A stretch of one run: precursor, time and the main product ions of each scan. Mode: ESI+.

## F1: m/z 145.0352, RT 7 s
56.9653/3.7, 84.9598/100.0, 85.9630/2.1, 97.0076/7.2, 102.9703/29.6, 120.9809/19.6, 121.9661/9.8, 122.0192/77.2, 138.9916/2.5

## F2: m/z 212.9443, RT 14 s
52.9248/2.8, 64.0161/5.7, 80.9480/39.6, 82.9451/100.0, 83.0217/7.4, 88.0757/34.5, 88.9783/6.4, 96.9219/24.3, 149.9411/5.3, 162.1880/3.8

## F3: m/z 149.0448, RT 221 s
89.9398/25.3, 91.0573/14.2, 97.0075/18.7, 99.0032/34.2, 107.9502/38.7, 122.0191/100.0, 125.9609/82.7, 130.9664/43.6, 132.0034/17.4, 149.0449/27.7

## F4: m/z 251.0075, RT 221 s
84.9597/10.0, 208.9438/11.0, 223.0129/60.9, 224.9915/24.9, 227.0338/40.7, 229.0297/22.8, 231.0093/25.4, 232.9271/12.4, 241.0231/100.0, 243.0042/37.9

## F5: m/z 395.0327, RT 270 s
349.0273/9.0, 367.0381/54.2, 368.0432/3.0, 370.0245/11.0, 385.0488/100.0, 386.0519/7.9, 390.0530/2.6

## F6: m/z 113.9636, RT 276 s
71.0293/100.0, 72.9373/30.0, 80.0345/32.0, 90.0005/6.2, 90.9476/15.4, 91.0010/10.5, 96.0807/14.4, 99.0059/7.0, 100.0243/4.4, 108.9582/5.7

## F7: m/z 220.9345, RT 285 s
59.0185/2.7, 90.9765/100.0, 174.9848/15.4, 198.0015/3.9

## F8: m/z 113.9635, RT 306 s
71.0293/100.0, 72.9373/24.2, 80.0345/38.0, 90.0008/6.8, 90.9477/13.0, 91.0009/11.1, 96.0808/7.4, 99.0062/5.6, 100.0059/4.7, 100.0244/4.7

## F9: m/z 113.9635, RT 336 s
71.0294/100.0, 72.9374/28.8, 80.0345/36.4, 90.0006/7.7, 90.9477/15.2, 91.0010/9.5, 99.0061/7.7, 100.0057/4.7, 100.0242/5.2, 108.9582/5.4

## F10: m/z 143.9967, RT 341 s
56.9652/15.3, 62.9294/5.0, 70.0128/9.5, 79.0180/100.0, 84.9597/27.7, 88.0231/83.1, 102.9702/7.9, 120.9807/5.2, 121.9661/28.3, 122.0191/18.3

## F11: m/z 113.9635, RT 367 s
71.0294/100.0, 72.9373/15.0, 80.0345/32.6, 90.0007/7.0, 90.9477/9.9, 91.0009/9.7, 99.0060/10.2, 100.0060/6.0, 100.0242/4.8, 108.9581/3.4

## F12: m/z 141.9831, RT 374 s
56.9652/9.0, 70.0127/10.4, 72.9373/2.6, 79.0180/100.0, 88.0231/89.2, 90.9476/2.4, 97.0283/4.9, 113.9636/6.6, 118.9673/6.1, 131.9742/3.8

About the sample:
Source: Homo sapiens
Acquired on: Q Exactive
Material: serum (NIST SRM 1950)
Dose: dilution factor 625
Method: Kinetex 1.3 um C18
Extract: 80% ethanol
Data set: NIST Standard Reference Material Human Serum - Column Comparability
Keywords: GNPS, NIST, Serum, Chromatography
Repository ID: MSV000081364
